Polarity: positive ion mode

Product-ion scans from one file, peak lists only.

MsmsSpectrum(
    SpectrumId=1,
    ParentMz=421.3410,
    peak_list=[(243.0894, 1000), (218.0818, 490), (292.1191, 460), (202.0855, 450), (383.1357, 269), (322.0969, 224), (264.0874, 189), (362.1313, 120), (413.1629, 82), (411.2039, 22)]
)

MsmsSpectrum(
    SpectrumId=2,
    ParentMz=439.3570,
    peak_list=[(243.0894, 1000), (218.0818, 490), (292.1191, 460), (202.0855, 450), (383.1357, 269), (322.0969, 224), (264.0874, 189), (362.1313, 120), (413.1629, 82), (411.2039, 22)]
)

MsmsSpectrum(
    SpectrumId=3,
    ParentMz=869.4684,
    peak_list=[(720.9207, 1000)]
)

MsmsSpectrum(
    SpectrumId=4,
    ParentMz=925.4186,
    peak_list=[(720.9207, 1000), (772.2964, 65), (683.0930, 42), (832.3380, 25)]
)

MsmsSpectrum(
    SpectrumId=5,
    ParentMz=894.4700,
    peak_list=[(720.9207, 1000), (408.2478, 341), (683.0930, 42)]
)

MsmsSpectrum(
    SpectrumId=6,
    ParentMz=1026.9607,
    peak_list=[(877.2273, 1000), (720.9207, 541), (1026.9587, 472), (1024.9462, 281), (994.0134, 265), (972.0317, 135), (687.9742, 97), (666.9967, 94), (541.9761, 73), (876.2352, 52), (681.9865, 44)]
)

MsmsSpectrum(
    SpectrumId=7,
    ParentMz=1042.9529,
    peak_list=[(877.2273, 1000), (720.9207, 541), (1026.9587, 472), (1024.9462, 281), (994.0134, 265), (972.0317, 135), (687.9742, 97), (666.9967, 94), (541.9761, 73), (876.2352, 52), (681.9865, 44)]
)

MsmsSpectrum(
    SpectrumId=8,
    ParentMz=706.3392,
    peak_list=[(665.9945, 1000), (637.9986, 431), (582.0030, 174), (610.0034, 168), (525.9874, 165), (697.2611, 149), (658.2583, 140), (553.9993, 137), (634.3831, 88), (497.9895, 50), (700.2512, 37), (340.1865, 35), (517.2647, 33), (584.1785, 33), (677.2672, 29), (637.0381, 24), (469.9934, 22), (663.9953, 21)]
)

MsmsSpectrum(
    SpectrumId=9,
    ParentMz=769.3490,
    peak_list=[(697.2611, 1000), (700.2512, 247), (707.2675, 164), (661.9978, 93), (706.3410, 57), (566.1647, 55), (751.2742, 50), (723.2088, 30), (765.3255, 21)]
)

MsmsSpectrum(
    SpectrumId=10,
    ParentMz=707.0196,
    peak_list=[(525.9874, 1000), (697.2611, 903), (553.9993, 832), (685.2596, 331), (497.9895, 302), (700.2512, 223), (677.2672, 176), (469.9934, 134), (663.9953, 128)]
)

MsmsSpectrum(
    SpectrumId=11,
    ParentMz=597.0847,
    peak_list=[(577.1333, 1000)]
)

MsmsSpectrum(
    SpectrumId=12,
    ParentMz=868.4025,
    peak_list=[(541.9761, 1000), (389.2168, 882), (532.1367, 761), (681.9865, 603), (849.2304, 312), (788.3220, 140), (659.9800, 116)]
)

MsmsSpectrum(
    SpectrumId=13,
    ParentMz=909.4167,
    peak_list=[(877.2273, 1000), (687.9742, 97), (541.9761, 73), (461.1526, 65), (389.2168, 64), (532.1367, 56), (876.2352, 52), (681.9865, 44), (849.2304, 23)]
)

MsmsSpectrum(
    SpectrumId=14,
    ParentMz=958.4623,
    peak_list=[(687.9742, 1000), (692.9221, 72)]
)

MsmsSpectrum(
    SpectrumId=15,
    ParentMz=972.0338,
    peak_list=[(877.2273, 1000), (720.9207, 541), (972.0317, 135), (561.0925, 100), (687.9742, 97), (666.9967, 94), (963.0371, 77), (541.9761, 73), (389.2168, 64), (532.1367, 56), (876.2352, 52), (681.9865, 44), (571.1860, 29), (849.2304, 23)]
)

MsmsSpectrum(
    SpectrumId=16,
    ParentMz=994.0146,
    peak_list=[(994.0134, 1000), (972.0317, 509), (687.9742, 365), (666.9967, 355), (389.2168, 243), (659.9800, 32), (692.9221, 26)]
)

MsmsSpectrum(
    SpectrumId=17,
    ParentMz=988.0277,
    peak_list=[(877.2273, 1000), (972.0317, 135), (561.0925, 100), (687.9742, 97), (666.9967, 94), (963.0371, 77), (541.9761, 73), (389.2168, 64), (532.1367, 56), (876.2352, 52), (681.9865, 44), (571.1860, 29), (849.2304, 23)]
)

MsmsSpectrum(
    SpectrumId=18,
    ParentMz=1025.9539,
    peak_list=[(720.9207, 1000), (994.0134, 490), (972.0317, 250), (687.9742, 179), (666.9967, 174), (541.9761, 135), (389.2168, 119), (681.9865, 81)]
)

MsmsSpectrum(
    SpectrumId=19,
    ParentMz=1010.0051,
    peak_list=[(877.2273, 1000), (994.0134, 265), (972.0317, 135), (561.0925, 100), (687.9742, 97), (666.9967, 94), (963.0371, 77), (541.9761, 73), (389.2168, 64), (532.1367, 56), (876.2352, 52), (681.9865, 44), (571.1860, 29), (849.2304, 23)]
)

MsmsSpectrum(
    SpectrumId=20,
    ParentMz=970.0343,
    peak_list=[(877.2273, 1000), (687.9742, 97), (666.9967, 94), (963.0371, 77), (541.9761, 73), (389.2168, 64), (876.2352, 52), (681.9865, 44)]
)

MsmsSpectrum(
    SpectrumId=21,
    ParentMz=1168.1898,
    peak_list=[(543.1942, 1000), (495.1834, 166), (862.1479, 24)]
)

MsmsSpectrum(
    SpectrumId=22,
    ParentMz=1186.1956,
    peak_list=[(1161.2083, 1000), (862.1479, 149)]
)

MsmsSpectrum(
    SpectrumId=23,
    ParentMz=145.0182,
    peak_list=[(116.0142, 1000)]
)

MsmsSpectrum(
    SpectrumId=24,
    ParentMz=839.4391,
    peak_list=[(815.2452, 1000), (612.1186, 468), (575.2576, 208), (552.0951, 114)]
)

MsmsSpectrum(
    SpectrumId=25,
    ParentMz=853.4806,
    peak_list=[(378.2383, 1000), (213.1602, 329), (621.1137, 234), (185.1649, 105), (612.1186, 49), (603.1024, 28), (469.2159, 24), (642.0273, 23)]
)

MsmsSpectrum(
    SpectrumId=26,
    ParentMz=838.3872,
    peak_list=[(621.1137, 1000), (612.1186, 209), (461.1526, 130), (603.1024, 118), (642.0273, 99), (552.0951, 51)]
)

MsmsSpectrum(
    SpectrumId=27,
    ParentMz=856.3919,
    peak_list=[(376.2220, 1000), (378.2383, 671), (358.2698, 580), (213.1602, 221), (227.1759, 210), (621.1137, 157), (185.1649, 70), (199.1807, 64), (839.4395, 40), (612.1186, 33), (461.1526, 20)]
)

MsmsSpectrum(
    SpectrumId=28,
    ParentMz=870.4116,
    peak_list=[(376.2220, 1000), (378.2383, 671), (358.2698, 580), (213.1602, 221), (227.1759, 210), (621.1137, 157), (185.1649, 70), (199.1807, 64), (612.1186, 33), (461.1526, 20)]
)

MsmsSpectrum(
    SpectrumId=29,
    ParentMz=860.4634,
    peak_list=[(376.2220, 1000), (378.2383, 671), (358.2698, 580), (213.1602, 221), (227.1759, 210), (185.1649, 70), (199.1807, 64), (461.1526, 20)]
)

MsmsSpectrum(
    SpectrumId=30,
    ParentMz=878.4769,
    peak_list=[(376.2220, 1000), (378.2383, 671), (358.2698, 580), (213.1602, 221), (227.1759, 210), (621.1137, 157), (185.1649, 70), (199.1807, 64), (878.4759, 33)]
)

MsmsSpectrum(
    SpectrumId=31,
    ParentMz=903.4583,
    peak_list=[(376.2220, 1000), (378.2383, 671), (358.2698, 580), (213.1602, 221), (227.1759, 210), (621.1137, 157), (185.1649, 70), (199.1807, 64), (878.4759, 33), (612.1186, 33), (898.4452, 28), (352.1642, 22)]
)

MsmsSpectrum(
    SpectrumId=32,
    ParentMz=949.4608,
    peak_list=[(376.2220, 1000), (378.2383, 671), (358.2698, 580), (213.1602, 221), (227.1759, 210), (185.1649, 70), (199.1807, 64), (878.4759, 33), (898.4452, 28)]
)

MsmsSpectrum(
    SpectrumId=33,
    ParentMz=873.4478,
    peak_list=[(621.1137, 1000), (612.1186, 209), (352.1642, 140), (603.1024, 118), (469.2159, 102), (642.0273, 99)]
)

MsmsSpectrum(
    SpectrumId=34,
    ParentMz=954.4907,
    peak_list=[(227.1759, 1000), (878.4759, 158)]
)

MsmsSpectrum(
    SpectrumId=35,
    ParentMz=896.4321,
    peak_list=[(376.2220, 1000), (378.2383, 671), (358.2698, 580), (213.1602, 221), (227.1759, 210), (621.1137, 157), (185.1649, 70), (199.1807, 64), (878.4759, 33), (461.1526, 20)]
)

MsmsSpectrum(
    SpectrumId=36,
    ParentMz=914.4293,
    peak_list=[(376.2220, 1000), (378.2383, 671), (358.2698, 580), (213.1602, 221), (227.1759, 210), (621.1137, 157), (185.1649, 70), (199.1807, 64), (878.4759, 33), (612.1186, 33), (898.4452, 28), (352.1642, 22)]
)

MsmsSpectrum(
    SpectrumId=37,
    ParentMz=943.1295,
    peak_list=[(323.1966, 1000), (621.1137, 233), (210.1125, 68), (561.0916, 58), (265.1537, 54), (612.1186, 49), (352.1642, 33), (603.1024, 28), (469.2159, 24), (642.0273, 23)]
)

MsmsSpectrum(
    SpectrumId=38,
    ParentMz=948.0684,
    peak_list=[(376.2220, 1000), (621.1137, 157), (185.1649, 70), (210.1125, 46), (352.1642, 22)]
)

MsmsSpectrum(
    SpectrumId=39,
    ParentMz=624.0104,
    peak_list=[(577.1333, 1000), (624.0095, 192), (264.1072, 117)]
)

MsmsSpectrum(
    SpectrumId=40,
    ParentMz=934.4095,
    peak_list=[(323.1966, 1000), (210.1125, 68), (352.1642, 33)]
)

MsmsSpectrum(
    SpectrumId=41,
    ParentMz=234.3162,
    peak_list=[(77.0387, 1000), (136.0402, 109), (220.0875, 100), (216.0993, 98), (172.0758, 87), (107.0377, 34)]
)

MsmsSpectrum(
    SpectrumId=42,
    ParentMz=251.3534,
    peak_list=[(77.0387, 1000), (172.0758, 87)]
)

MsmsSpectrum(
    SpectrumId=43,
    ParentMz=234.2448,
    peak_list=[(77.0387, 1000), (136.0402, 109), (216.0993, 98), (172.0758, 87), (107.0377, 34), (223.0865, 24)]
)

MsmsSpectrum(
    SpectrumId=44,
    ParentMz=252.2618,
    peak_list=[(77.0387, 1000), (234.1164, 468), (136.0402, 109), (216.0993, 98), (172.0758, 87), (242.1760, 57), (107.0377, 34)]
)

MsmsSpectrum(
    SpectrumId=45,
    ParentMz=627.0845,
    peak_list=[(577.1333, 1000), (624.0095, 192), (264.1072, 117)]
)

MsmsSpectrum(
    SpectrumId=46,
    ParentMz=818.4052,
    peak_list=[(323.1966, 1000), (210.1125, 68), (561.0916, 58), (265.1537, 54)]
)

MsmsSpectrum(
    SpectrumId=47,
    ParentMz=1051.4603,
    peak_list=[(484.1721, 1000), (525.1470, 592), (697.0738, 201)]
)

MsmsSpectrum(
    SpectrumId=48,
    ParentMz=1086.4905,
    peak_list=[(484.1721, 1000), (525.1470, 592), (697.0738, 201), (1055.1740, 88)]
)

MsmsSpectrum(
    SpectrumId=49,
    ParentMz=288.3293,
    peak_list=[(252.0994, 1000), (242.1760, 96), (148.0731, 86), (248.0983, 31), (200.1651, 27)]
)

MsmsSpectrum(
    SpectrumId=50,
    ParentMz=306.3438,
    peak_list=[(303.1313, 1000), (200.1651, 618), (81.0690, 442), (187.9562, 147)]
)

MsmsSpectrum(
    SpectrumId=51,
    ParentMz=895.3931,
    peak_list=[(370.1756, 1000)]
)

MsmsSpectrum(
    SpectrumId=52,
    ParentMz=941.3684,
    peak_list=[(370.1756, 1000), (616.9826, 410)]
)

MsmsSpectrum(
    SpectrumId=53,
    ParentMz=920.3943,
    peak_list=[(370.1756, 1000), (517.0595, 71), (588.0900, 46)]
)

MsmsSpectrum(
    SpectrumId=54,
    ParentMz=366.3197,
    peak_list=[(364.1366, 1000), (294.0976, 451), (319.1079, 439), (310.1141, 313), (328.1418, 137), (348.1393, 121), (342.1589, 36), (330.1520, 28), (197.0263, 27), (214.0297, 26)]
)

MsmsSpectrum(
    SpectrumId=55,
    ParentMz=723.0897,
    peak_list=[(495.9729, 1000), (209.0378, 925), (451.9830, 661), (723.0896, 258), (352.0594, 209), (250.0402, 159), (407.9921, 92), (294.0653, 92), (308.0691, 85)]
)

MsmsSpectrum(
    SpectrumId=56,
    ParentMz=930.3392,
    peak_list=[(417.2485, 1000), (903.3495, 341), (821.3391, 87)]
)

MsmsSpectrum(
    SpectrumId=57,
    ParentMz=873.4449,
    peak_list=[(358.2698, 1000), (227.1752, 315), (442.2326, 27)]
)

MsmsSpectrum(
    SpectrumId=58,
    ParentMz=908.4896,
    peak_list=[(478.2045, 1000), (853.4800, 475), (891.2842, 72)]
)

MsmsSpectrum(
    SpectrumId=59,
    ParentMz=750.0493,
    peak_list=[(495.9729, 1000), (209.0378, 925), (451.9830, 661), (750.0481, 490), (748.0487, 382), (723.0896, 258), (352.0594, 209), (250.0402, 159), (407.9921, 92), (294.0653, 92), (308.0691, 85)]
)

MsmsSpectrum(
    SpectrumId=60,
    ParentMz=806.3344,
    peak_list=[(806.3344, 1000), (732.3311, 746), (596.2587, 26), (728.2602, 18)]
)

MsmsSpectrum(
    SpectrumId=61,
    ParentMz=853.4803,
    peak_list=[(259.2021, 1000), (442.2326, 380), (853.4800, 223), (777.2157, 105)]
)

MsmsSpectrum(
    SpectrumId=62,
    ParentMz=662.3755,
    peak_list=[(662.3736, 1000), (553.1302, 399), (634.3760, 222), (628.2857, 112)]
)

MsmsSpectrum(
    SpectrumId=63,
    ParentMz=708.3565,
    peak_list=[(701.2830, 1000), (668.2369, 889), (661.2348, 425), (468.0505, 411), (567.0438, 238), (553.1302, 201), (634.3760, 112), (628.2857, 56)]
)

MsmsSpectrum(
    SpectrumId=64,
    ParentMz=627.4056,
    peak_list=[(619.2519, 1000), (604.3596, 35)]
)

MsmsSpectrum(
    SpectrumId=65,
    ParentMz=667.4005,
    peak_list=[(662.3736, 1000), (661.2348, 843), (634.3760, 222), (665.2212, 189), (628.2857, 112)]
)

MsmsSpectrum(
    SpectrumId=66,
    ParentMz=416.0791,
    peak_list=[(237.0060, 1000), (350.9453, 381), (322.0351, 187), (254.0092, 181), (349.9378, 129), (389.1236, 51)]
)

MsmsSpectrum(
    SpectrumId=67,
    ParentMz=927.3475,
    peak_list=[(429.3045, 1000)]
)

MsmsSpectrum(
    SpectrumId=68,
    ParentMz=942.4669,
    peak_list=[(392.2538, 1000), (227.1752, 361), (417.2488, 120), (831.2962, 112)]
)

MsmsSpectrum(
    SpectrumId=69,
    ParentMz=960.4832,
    peak_list=[(392.2538, 1000), (227.1752, 361), (417.2488, 120)]
)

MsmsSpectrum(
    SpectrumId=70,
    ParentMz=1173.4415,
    peak_list=[(539.1133, 1000)]
)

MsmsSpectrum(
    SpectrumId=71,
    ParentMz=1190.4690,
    peak_list=[(539.1133, 1000)]
)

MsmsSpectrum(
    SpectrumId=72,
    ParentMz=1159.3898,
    peak_list=[(599.1586, 1000), (440.0976, 621)]
)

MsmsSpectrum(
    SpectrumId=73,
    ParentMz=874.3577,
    peak_list=[(638.1469, 1000), (664.0255, 516), (492.0977, 182), (686.1552, 145), (651.0644, 43), (707.0116, 34), (675.1570, 29)]
)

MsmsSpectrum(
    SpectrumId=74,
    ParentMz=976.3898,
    peak_list=[(227.1752, 1000), (880.3134, 602), (831.2962, 310), (941.3942, 294), (622.1951, 26)]
)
